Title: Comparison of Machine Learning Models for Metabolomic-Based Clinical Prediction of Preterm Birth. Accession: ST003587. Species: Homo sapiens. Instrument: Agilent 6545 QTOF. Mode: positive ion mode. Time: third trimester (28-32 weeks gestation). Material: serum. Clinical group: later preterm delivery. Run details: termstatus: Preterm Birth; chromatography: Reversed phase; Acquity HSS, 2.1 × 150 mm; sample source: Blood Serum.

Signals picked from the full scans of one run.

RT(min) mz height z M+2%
6.52 216.195 6.3e2 - -
6.52 339.176 1.5e3 1 -
6.52 314.231 6.9e2 - -
6.53 419.242 2.0e3 - -
6.53 478.305 8.1e2 - -
6.53 219.174 1.2e3 - -
6.54 352.250 1.3e3 - -
6.54 409.181 6.5e2 - -
6.54 477.301 3.4e3 - -
6.54 254.283 7.7e2 - -
6.55 441.255 1.8e3 - -
6.56 280.187 6.5e2 - -
6.56 276.156 8.4e2 - -
6.57 237.145 1.9e3 - -
6.57 235.093 1.7e3 - -
6.57 272.293 1.0e3 - -
6.58 178.099 1.4e3 - -
6.58 205.122 9.9e2 - -
6.58 521.328 4.4e3 1 -
6.58 216.098 1.3e3 - -
6.58 404.219 6.9e2 - -
6.59 253.140 1.1e3 - -
6.59 122.096 9.6e2 - -
6.59 121.089 2.3e3 - -
6.59 463.268 1.4e3 - -
6.60 236.161 7.4e2 - -
6.60 277.176 7.3e2 - -
6.61 267.120 2.1e3 - -
6.61 370.257 1.7e3 1 -
6.61 263.124 1.4e3 - -
6.62 260.221 1.2e3 - -
6.62 485.281 1.1e3 - -
6.62 150.062 7.7e2 - -
6.62 233.115 3.4e3 1 -
6.62 170.575 2.0e3 2 -
6.62 171.138 1.1e3 - -
6.62 299.116 7.2e2 - -
6.63 261.169 2.9e3 1 -
6.63 243.159 2.8e3 1 -
6.63 305.133 2.5e3 - -
6.63 507.294 8.3e2 - -
6.63 426.231 6.4e2 - -
6.64 331.208 2.7e3 - -
6.64 287.182 1.4e3 - -
6.64 610.383 1.3e3 - -
6.64 214.144 9.1e2 - -
6.66 352.172 2.4e3 1 -
6.66 256.190 3.7e3 1 -
6.68 290.171 1.9e3 - -
6.68 241.176 8.9e2 - -
6.68 352.250 8.3e2 - -
6.69 366.224 1.7e3 1 -
6.69 68.993 1.6e3 - -
6.69 315.263 1.3e3 1 -
6.69 654.409 1.2e3 - -
6.69 247.130 7.7e2 - -
6.70 327.176 4.7e3 1 -
6.70 311.145 9.7e2 - -
6.70 183.101 7.4e2 - -
6.70 257.135 7.0e2 - -
6.71 170.154 3.6e3 1 -
6.71 313.161 1.9e3 1 -
6.71 331.150 1.5e3 1 -
6.72 285.166 1.3e3 - -
6.72 653.406 4.3e3 - -
6.73 375.234 2.9e3 1 -
6.73 271.114 1.4e3 - -
6.74 125.986 2.6e3 - -
6.74 697.432 2.6e3 1 -
6.74 263.161 7.9e2 - -
6.75 360.210 2.3e3 2 -
6.75 101.950 1.3e3 - -
6.75 301.161 1.1e3 - -
6.75 259.104 7.7e2 - -
6.75 208.132 7.6e2 - -
6.75 207.099 6.2e2 - -
6.76 741.458 1.4e3 1 -
6.76 238.141 8.2e2 - -
6.76 271.282 6.5e2 - -
6.77 128.951 1.4e3 - -
6.77 382.725 1.1e3 - -
6.77 406.218 1.6e3 - -
6.77 269.171 8.9e2 - -
6.77 242.247 8.2e2 - -
6.77 148.562 6.2e2 - -
6.78 297.130 2.8e3 1 -
6.78 237.145 2.1e3 - -
6.78 305.218 8.3e2 - -
6.78 497.233 7.1e2 - -
6.78 382.223 2.8e3 1 -
6.78 261.108 1.3e3 - -
6.78 227.125 7.4e2 - -
6.78 623.359 6.2e2 - -
6.79 158.153 6.9e2 - -
6.79 329.192 1.1e3 - -
6.79 112.059 6.6e2 - -
6.80 419.259 1.4e3 1 -
6.80 237.109 1.4e3 - -
6.80 244.262 8.8e2 - -
6.80 579.333 7.1e2 - -
6.80 270.278 3.9e3 - -
6.80 334.236 9.6e2 - -
6.80 123.080 6.8e2 - -
6.81 404.237 3.0e3 2 -
6.81 142.122 6.1e2 - -
6.82 785.484 7.3e2 1 -
6.82 210.146 7.2e2 - -
6.82 426.250 2.6e3 2 -
6.82 399.197 1.2e3 - -
6.82 217.081 1.1e3 - -
6.82 267.120 9.4e2 - -
6.83 249.145 1.5e3 1 -
6.83 126.549 1.3e3 - -
6.83 277.104 1.3e3 - -
6.83 345.187 8.5e2 - -
6.83 423.772 6.2e2 - -
6.84 292.189 1.4e3 - -
6.84 585.269 9.7e2 1 -
6.84 339.176 9.1e2 - -
6.84 155.106 8.0e2 - -
6.84 425.213 6.7e2 - -
6.84 667.385 6.4e2 - -
6.85 370.257 2.7e3 1 -
6.85 211.596 9.1e2 - -
6.85 271.189 8.5e2 - -
6.85 463.285 8.0e2 - -
6.85 373.218 8.0e2 - -
6.86 448.263 2.4e3 2 -
6.87 374.232 2.8e3 - -
6.87 219.174 1.1e3 - -
6.87 277.140 1.9e3 1 -
6.87 352.249 7.0e2 - -
6.88 315.176 6.3e2 - -
6.88 470.777 1.0e3 - -
6.89 327.177 3.5e3 1 -
6.89 272.294 6.1e2 - -
6.90 263.161 1.8e3 - -
6.90 470.276 1.8e3 1 -
6.90 337.124 1.7e3 - -
6.90 492.289 1.6e3 2 -
6.90 264.157 1.3e3 - -
6.90 389.213 1.3e3 - -
6.90 230.174 6.8e2 - -
6.91 457.203 7.7e2 - -
6.91 473.234 7.9e2 - -
6.91 295.070 7.5e2 - -
6.91 326.051 6.7e2 - -
6.92 514.302 1.0e3 - -
6.92 332.068 7.4e2 - -
6.93 287.080 1.7e3 - -
6.93 112.036 1.5e3 - -
6.93 195.137 1.4e3 - -
6.93 162.068 7.9e2 - -
6.93 459.165 6.9e2 - -
6.93 157.122 3.8e3 1 -
6.93 132.549 3.3e3 - -
6.93 203.127 2.4e3 - -
6.93 282.100 2.2e3 - -
6.93 302.043 1.8e3 - -
6.93 142.056 1.7e3 - -
6.93 471.192 1.5e3 - -
6.93 107.086 1.5e3 - -
6.93 465.176 1.1e3 - -
6.93 298.073 1.1e3 - -
6.93 458.158 1.1e3 - -
6.93 301.197 1.0e3 - -
6.93 411.227 8.3e2 - -
6.93 212.020 7.3e2 - -
6.93 310.086 7.1e2 - -
6.93 274.049 6.5e2 - -
6.94 125.096 4.2e3 1 -
6.94 153.091 1.9e3 - -
6.94 135.080 1.7e3 - -
6.94 271.151 1.2e3 - -
6.94 288.154 9.8e2 - -
6.94 167.065 8.7e2 - -
6.94 490.273 8.1e2 - -
6.94 355.171 7.6e2 - -
6.94 209.117 1.8e3 - -
6.94 198.185 8.8e2 - -
6.95 439.192 1.0e3 - -
6.95 241.120 1.3e3 - -
6.96 251.161 1.4e3 - -
6.96 536.315 8.8e2 - -
6.96 433.239 1.1e3 - -
6.97 163.038 2.5e3 - -
6.97 279.038 2.2e3 - -
6.97 423.197 2.2e3 1 -
6.97 217.047 1.8e3 - -
6.97 158.153 1.0e3 - -
6.98 455.252 6.9e2 - -
6.98 355.208 1.0e3 - -
6.98 137.523 6.2e2 - -
6.99 193.120 3.8e3 - -
6.99 249.109 7.8e2 - -
6.99 316.247 2.3e3 1 -
7.01 265.104 2.9e3 1 -
7.01 337.161 1.5e3 1 -
7.01 477.265 6.4e2 - -
7.01 169.086 6.3e2 - -
7.03 295.114 1.9e3 1 -
7.04 142.976 8.8e2 - -
7.05 186.148 3.1e3 1 -
7.05 84.960 1.4e3 - -
7.05 337.197 7.2e2 - -
7.05 173.165 6.1e2 - -
7.06 233.114 1.4e3 - -
7.06 483.254 7.3e2 - -
7.06 374.232 1.2e3 - -
7.07 447.291 3.3e3 1 -
7.07 119.086 6.3e2 - -
7.08 292.151 2.5e3 - -
7.09 236.161 3.9e3 - -
7.09 221.114 1.6e3 - -
7.09 230.048 1.1e3 - -
7.09 189.022 1.1e3 - -
7.09 223.130 1.0e3 - -
7.09 421.181 1.0e3 - -
7.09 91.505 9.9e2 - -
7.09 235.027 6.5e2 - -
7.09 535.343 1.6e3 - -
7.09 133.064 8.2e2 - -
7.09 291.119 6.4e2 - -
7.10 579.369 2.4e3 1 -
7.10 491.316 8.7e2 - -
7.10 279.156 3.1e3 1 -
7.10 623.396 2.9e3 1 -
7.10 253.104 1.9e3 - -
7.10 296.219 6.3e2 - -
7.11 270.278 2.0e3 1 -
7.11 285.129 1.9e3 1 -
7.12 315.177 2.6e3 1 -
7.12 211.093 6.3e2 - -
7.12 667.422 3.0e3 - -
7.12 407.202 8.2e2 - -
7.12 585.268 8.1e2 1 -
7.13 61.007 6.8e2 - -
7.14 367.218 2.1e3 2 -
7.14 69.994 1.3e3 - -
7.15 668.424 1.0e3 - -
7.15 712.451 6.5e2 - -
7.15 389.232 2.8e3 2 -
7.15 186.956 8.0e2 - -
7.16 411.244 2.9e3 2 -
7.16 309.130 2.9e3 1 -
7.16 145.065 1.2e3 - -
7.16 252.195 1.0e3 - -
7.16 117.069 6.3e2 - -
7.17 163.075 2.5e3 1 -
7.17 209.114 2.1e3 - -
7.17 711.448 2.1e3 - -
7.17 755.474 1.3e3 - -
7.17 537.301 9.7e2 - -
7.17 205.120 6.7e2 - -
7.17 799.500 8.8e2 1 -
7.17 284.960 8.2e2 - -
7.17 295.070 7.5e2 - -
7.18 227.059 3.8e3 1 -
7.18 566.364 1.2e3 1 -
7.18 203.093 8.3e2 - -
7.19 382.143 2.7e3 - -
7.19 376.126 1.0e3 - -
7.19 603.279 8.9e2 - -
7.19 286.957 8.4e2 - -
7.19 169.594 8.4e2 - -
7.19 295.157 6.5e2 - -
7.19 359.136 3.2e3 1 -
7.19 171.101 2.5e3 - -
7.19 328.095 1.8e3 - -
7.19 615.306 1.6e3 1 -
7.19 329.102 1.5e3 1 44
7.19 609.290 1.5e3 1 -
7.19 221.153 1.2e3 - -
7.19 602.272 1.2e3 - -
7.19 889.485 9.6e2 1 -
7.19 678.302 6.6e2 - -
7.19 209.048 6.3e2 - -
7.20 239.163 2.6e3 - -
7.20 320.182 2.3e3 1 -
7.20 125.096 1.8e3 - -
7.20 433.759 1.3e3 - -
7.20 158.153 1.2e3 - -
7.20 185.569 1.2e3 - -
7.20 369.122 8.9e2 - -
7.20 404.125 7.4e2 - -
7.20 143.107 6.2e2 - -
7.20 398.108 7.9e2 - -
7.20 422.266 6.2e2 - -
7.20 300.197 6.1e2 - -
7.21 301.197 2.9e3 1 -
7.21 535.286 1.2e3 1 -
7.21 477.785 1.2e3 - -
7.21 373.218 1.1e3 - -
7.22 626.351 1.1e3 - -
7.22 421.181 8.8e2 - -
7.22 648.333 8.1e2 1 -
7.22 455.271 2.7e3 2 -
7.22 466.311 9.5e2 - -
7.24 499.297 1.8e3 2 -
7.24 521.311 1.6e3 2 -
7.24 488.300 8.9e2 1 -
7.24 303.203 8.2e2 - -
7.24 173.082 6.3e2 - -
7.24 353.192 6.3e2 - -
7.24 285.166 6.2e2 - -
7.25 339.176 1.8e3 - -
7.25 391.208 1.4e3 - -
7.25 330.263 6.6e2 - -
7.25 531.282 1.2e3 1 -
7.25 313.160 1.1e3 - -
7.25 282.158 6.2e2 - -
7.25 236.133 6.1e2 - -
7.26 309.166 3.0e3 1 -
7.26 375.220 1.4e3 2 -
7.26 490.220 1.2e3 1 -
7.26 319.234 9.1e2 - -
7.26 291.156 8.2e2 - -
7.26 131.001 3.4e3 - -
7.26 57.070 1.2e3 - -
7.26 109.101 1.1e3 - -
7.27 241.141 4.5e3 1 -
7.27 320.101 3.8e3 1 -
7.27 235.130 3.8e3 - -
7.27 127.112 3.7e3 1 -
7.27 521.261 1.9e3 1 -
7.27 172.028 1.8e3 - -
7.27 270.278 1.6e3 1 -
7.27 150.072 1.4e3 - -
7.27 230.143 9.1e2 - -
7.27 538.251 7.9e2 - -
7.27 246.118 7.3e2 - -
7.27 345.223 3.3e3 - -
7.27 170.083 1.5e3 2 -
7.27 313.096 1.5e3 - -
7.27 411.197 9.6e2 - -
7.27 327.141 9.5e2 - -
7.28 188.000 1.4e3 - -
7.28 543.322 1.1e3 2 -
7.28 175.080 9.3e2 - -
7.28 255.115 6.1e2 - -
7.29 565.343 9.1e2 - -
7.29 587.349 6.4e2 - -
7.30 386.252 3.7e3 1 -
7.30 499.249 3.2e3 1 -
7.30 440.247 8.8e2 - -
7.30 321.165 8.4e2 - -
7.31 295.070 1.5e3 - -
7.31 265.177 2.0e3 - -
7.32 410.288 1.2e3 1 -
7.32 418.234 8.7e2 2 -
7.32 158.962 3.3e3 - -
7.32 247.130 2.4e3 1 -
7.33 433.275 4.0e3 1 -
7.33 346.225 6.5e2 - -
7.33 484.273 6.2e2 - -
7.34 462.261 7.4e2 - -
7.36 477.293 2.3e3 - -
7.36 193.120 1.9e3 - -
7.36 353.190 7.9e2 - -
7.36 239.127 2.2e3 - -
7.36 163.075 2.0e3 - -
7.36 329.194 1.3e3 - -
7.37 216.097 1.3e3 - -
7.37 265.140 1.2e3 - -
7.37 243.054 9.5e2 - -
7.37 159.554 8.3e2 - -
7.37 337.197 7.7e2 - -
7.37 275.123 6.1e2 - -
7.37 390.249 2.7e3 1 -
7.37 355.209 2.1e3 1 -
7.37 169.054 1.1e3 - -
7.37 355.143 1.1e3 - -
7.37 249.109 1.0e3 - -
7.37 226.052 6.0e2 - -
7.38 90.507 2.8e3 - -
7.38 311.182 1.9e3 1 -
7.38 391.208 1.8e3 1 -
7.38 271.049 1.4e3 - -
7.38 210.079 1.1e3 - -
7.38 206.088 1.2e3 - -
7.38 199.180 7.6e2 - -
7.38 296.255 7.6e2 - -
7.39 221.162 6.1e2 - -
7.40 205.143 1.0e3 - -
7.40 233.113 8.9e2 - -
7.40 337.160 2.9e3 1 -
7.40 87.044 8.4e2 - -
7.40 402.169 6.9e2 - -
7.40 439.192 6.4e2 - -
7.40 158.153 6.1e2 - -
7.41 361.197 7.0e2 - -
7.41 387.203 6.1e2 - -
7.41 563.244 9.7e2 - -
7.41 315.163 8.7e2 - -
7.41 397.182 6.6e2 - -
7.41 112.990 6.4e2 - -
7.41 237.109 6.3e2 - -
7.42 230.247 9.9e2 - -
7.42 231.125 6.1e2 - -
7.42 367.172 2.4e3 1 -
